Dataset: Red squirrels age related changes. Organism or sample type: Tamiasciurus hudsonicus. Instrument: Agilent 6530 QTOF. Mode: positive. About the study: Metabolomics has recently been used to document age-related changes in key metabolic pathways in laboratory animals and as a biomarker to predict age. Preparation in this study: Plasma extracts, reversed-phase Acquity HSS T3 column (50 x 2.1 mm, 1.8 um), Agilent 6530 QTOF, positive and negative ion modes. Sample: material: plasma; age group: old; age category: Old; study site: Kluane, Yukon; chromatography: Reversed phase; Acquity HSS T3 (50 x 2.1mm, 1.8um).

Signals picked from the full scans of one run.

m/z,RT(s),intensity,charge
319.264,1390,1.8e5,1
393.299,1390,9.9e4,1
341.246,1390,4.8e4,1
881.571,1391,2.1e4,-
445.330,1392,4.3e4,-
167.109,1392,2.0e4,2
295.264,1393,7.7e4,1
834.587,1393,2.7e5,1
836.571,1393,5.9e4,-
802.561,1393,2.5e4,1
790.560,1394,7.2e5,1
812.543,1394,3.6e5,1
772.549,1394,1.1e5,1
423.254,1394,2.4e4,1
774.565,1396,3.0e5,1
796.548,1396,1.7e5,1
756.554,1396,6.4e4,1
406.757,1396,2.9e4,2
338.343,1398,6.6e4,1
836.551,1398,6.0e4,1
818.590,1400,2.9e5,1
840.573,1400,1.9e5,1
401.343,1400,9.6e4,1
423.325,1400,3.0e4,1
782.569,1400,2.4e4,1
800.580,1400,1.2e5,1
822.563,1400,6.5e4,-
428.771,1400,2.4e4,2
838.559,1402,2.4e5,1
816.576,1403,5.1e5,1
427.764,1403,3.8e4,2
804.576,1403,5.4e4,1
792.574,1404,4.9e4,1
772.551,1405,3.3e5,1
794.534,1405,1.4e5,1
405.752,1405,2.7e4,2
864.573,1407,7.0e4,1
862.562,1407,2.3e4,1
901.727,1409,4.0e4,-
844.593,1409,3.1e4,1
814.561,1409,9.2e4,1
820.554,1409,8.8e4,1
798.565,1410,1.7e5,1
297.279,1410,3.6e4,1
877.725,1411,3.0e4,-
902.728,1411,2.5e4,1
428.772,1413,2.9e4,2
818.593,1413,8.2e5,1
840.575,1413,3.8e5,1
800.581,1413,1.4e5,1
837.561,1413,2.2e4,2
802.598,1416,3.5e5,1
784.586,1416,7.0e4,1
420.772,1416,4.2e4,2
824.580,1416,2.3e5,1
485.361,1417,4.3e4,1
445.369,1417,3.1e4,1
774.565,1418,5.1e4,1
842.592,1418,1.9e5,1
864.574,1418,1.5e5,1
385.347,1418,3.8e4,1
425.341,1419,3.1e4,1
848.579,1419,5.7e4,1
796.548,1420,4.6e4,1
675.544,1420,4.5e4,1
820.587,1423,2.8e4,1
844.605,1424,4.7e4,1
866.587,1424,3.6e4,1
701.561,1426,1.2e5,1
723.543,1426,3.8e4,1
846.573,1426,5.8e4,1
800.582,1427,3.5e5,1
822.564,1427,2.7e5,1
419.767,1427,3.7e4,2
804.609,1428,2.4e4,1
721.585,1428,2.3e4,1
143.959,1429,5.5e4,-
145.955,1429,2.1e4,-
901.728,1430,1.0e5,1
877.727,1430,7.1e4,1
184.986,1430,4.6e4,1
842.593,1432,1.2e5,1
864.576,1432,7.0e4,1
689.561,1432,1.5e5,1
711.544,1432,5.8e4,1
469.366,1434,1.5e5,1
429.373,1434,1.1e5,1
802.593,1434,3.4e4,1
592.461,1434,2.6e4,1
569.386,1435,1.3e6,1
564.430,1435,2.2e5,1
826.595,1435,7.8e4,1
293.179,1435,2.5e4,2
547.404,1435,3.7e5,1
831.575,1436,2.1e4,2
823.574,1436,2.0e4,2
553.391,1437,1.3e6,1
531.409,1437,8.3e5,1
604.498,1437,2.7e4,1
730.540,1438,1.2e5,1
285.181,1438,3.1e4,2
983.734,1438,2.0e4,1
576.466,1438,2.9e4,1
780.555,1440,1.4e5,1
84.960,1440,3.1e4,-
168.982,1441,3.9e4,-
901.727,1442,8.5e4,1
125.986,1442,7.8e4,-
802.579,1442,6.8e4,1
877.726,1442,6.6e4,1
143.959,1442,5.4e4,-
184.985,1442,4.7e4,-
824.578,1443,3.3e4,1
778.538,1443,1.2e5,1
756.556,1444,2.1e5,1
397.755,1444,2.0e4,2
703.576,1446,1.3e6,1
722.546,1446,3.2e4,2
371.265,1446,7.2e4,2
400.764,1446,2.0e4,2
725.558,1447,2.8e5,1
901.725,1449,2.1e4,1
768.553,1449,3.9e4,1
790.537,1449,2.3e4,1
828.554,1450,1.5e5,1
806.571,1450,3.1e5,1
422.762,1450,2.7e4,2
766.537,1451,5.2e4,1
744.555,1451,1.5e5,1
782.571,1453,1.1e6,1
756.556,1453,2.4e5,1
804.554,1454,2.8e5,1
410.762,1454,5.3e4,2
729.592,1455,6.8e4,1
877.727,1457,2.1e4,1
901.727,1457,2.0e4,1
732.557,1458,1.7e5,1
754.539,1458,9.7e4,1
770.571,1459,6.2e4,1
792.552,1459,3.4e4,1
705.592,1459,9.2e4,1
727.574,1459,3.5e4,1
806.571,1461,3.1e5,1
828.554,1461,1.6e5,1
422.762,1461,2.7e4,2
717.591,1462,6.4e4,1
739.573,1462,2.2e4,1
804.554,1463,3.0e5,1
410.762,1463,5.3e4,2
801.541,1464,2.4e4,2
782.571,1464,1.5e6,1
758.571,1470,1.7e6,1
780.553,1471,2.8e5,1
777.541,1471,2.4e4,2
398.762,1471,4.5e4,2
125.986,1472,2.6e4,-
808.588,1473,6.9e5,1
830.569,1473,1.5e5,1
423.770,1473,2.5e4,2
746.571,1474,5.9e4,1
784.587,1476,1.6e6,1
803.557,1478,2.2e4,2
411.770,1478,4.6e4,2
143.959,1479,2.0e4,-
125.986,1479,3.4e4,-
731.608,1481,3.1e5,1
753.589,1481,6.9e4,1
808.585,1482,7.0e5,1
780.555,1482,2.5e4,1
806.569,1482,3.9e5,1
369.353,1482,2.1e5,1
830.568,1482,1.6e5,1
766.573,1482,6.4e4,1
818.568,1483,7.9e4,1
834.600,1483,7.3e4,1
768.585,1483,2.5e4,-
796.586,1484,3.7e5,1
734.572,1484,3.8e5,1
756.553,1484,8.7e4,1
810.600,1486,1.6e5,1
772.588,1487,6.1e5,1
794.569,1487,1.7e5,1
405.770,1487,3.3e4,2
832.583,1489,4.9e4,1
812.605,1489,2.3e4,-
168.982,1489,2.1e4,1
125.986,1490,4.8e4,-
143.959,1490,2.9e4,-
184.985,1490,2.5e4,1
768.590,1490,6.2e4,1
835.603,1490,2.9e4,-
790.571,1490,2.0e4,1
757.620,1491,2.6e4,-
744.591,1492,4.0e4,1
760.587,1495,1.7e6,1
782.569,1497,3.1e5,1
779.557,1497,2.7e4,2
478.330,1497,2.2e4,1
399.769,1497,5.7e4,2
794.605,1499,1.2e5,1
816.585,1499,4.6e4,1
834.601,1500,1.6e5,1
856.581,1500,6.7e4,1
143.959,1500,3.1e4,-
168.982,1500,2.2e4,1
84.960,1500,2.2e4,-
125.986,1500,5.2e4,-
184.985,1500,2.8e4,-
792.583,1501,3.2e4,1
745.619,1501,2.3e4,1
798.598,1501,2.3e4,1
808.583,1502,1.5e5,1
770.606,1502,9.0e4,1
412.777,1502,2.8e4,2
832.584,1503,1.1e5,1
810.603,1505,1.1e6,1
786.603,1511,1.6e6,1
808.585,1513,2.8e5,1
805.571,1513,2.1e4,2
832.584,1514,2.5e4,1
412.778,1514,4.9e4,2
836.616,1515,4.6e4,1
774.603,1517,2.1e5,1
796.586,1518,8.0e4,1
143.959,1521,4.3e4,-
168.982,1522,3.4e4,-
768.589,1523,6.2e4,1
746.607,1524,1.5e5,1
781.619,1525,3.0e4,1
834.599,1526,1.7e5,-
759.639,1526,1.3e5,1
812.618,1526,5.0e5,1
425.785,1526,3.2e4,2
836.617,1528,2.2e5,1
858.599,1528,7.2e4,1
835.603,1530,8.7e4,-
824.614,1532,2.5e4,1
685.438,1532,3.5e4,1
663.454,1532,2.0e4,1
762.602,1533,1.2e5,1
784.583,1533,5.4e4,-
785.599,1533,2.6e4,-
728.559,1535,2.0e4,1
800.617,1536,1.5e5,1
822.601,1536,8.2e4,1
125.986,1538,7.5e4,-
184.986,1538,3.7e4,-
84.960,1538,3.1e4,-
818.603,1540,4.2e4,1
796.622,1540,7.9e4,1
413.785,1542,5.0e4,2
810.600,1542,2.8e5,1
807.589,1543,2.3e4,2
788.618,1544,1.3e6,1
772.622,1545,1.1e5,1
838.632,1545,2.4e4,1
794.605,1546,2.5e4,-
730.575,1547,3.7e4,1
812.649,1549,4.4e4,1
833.650,1550,2.4e4,1
184.986,1553,3.7e4,-
143.959,1554,4.3e4,-
773.648,1556,2.1e4,1
615.497,1557,4.8e4,1
836.617,1560,1.1e5,1
814.635,1560,1.8e5,1
665.514,1565,2.1e4,1
168.983,1568,3.8e4,-
616.566,1572,2.5e4,1
641.515,1573,2.4e5,1
748.624,1574,2.6e4,1
802.634,1577,3.0e4,1
695.576,1580,2.4e4,-
774.640,1589,5.5e4,1
796.624,1589,3.2e4,1
787.672,1590,1.6e5,1
809.653,1590,7.9e4,1
813.687,1598,2.0e5,1
835.669,1598,1.1e5,1
896.771,1605,2.5e4,-
901.729,1607,1.9e5,1
617.513,1607,5.1e4,1
795.649,1608,3.1e4,-
816.651,1609,4.5e4,1
919.737,1618,2.6e4,1
875.712,1625,2.0e4,-
643.529,1626,1.4e5,1
801.685,1630,5.9e4,1
865.726,1642,2.0e4,-
842.665,1647,2.5e4,1
644.597,1656,4.4e4,1
622.615,1656,3.1e4,1
881.759,1663,2.9e4,1
670.612,1668,2.7e4,-
648.631,1668,2.0e4,1
815.702,1678,1.3e5,1
837.684,1678,3.5e4,1
898.788,1692,4.8e4,1
903.745,1692,3.5e5,-
904.749,1694,2.2e5,1
84.960,1703,3.8e4,-
658.613,1711,2.0e4,1
703.746,1768,2.7e4,1
632.791,1775,2.3e4,1
672.792,1776,8.2e4,1
650.808,1776,4.1e4,1
895.933,1779,5.0e4,1
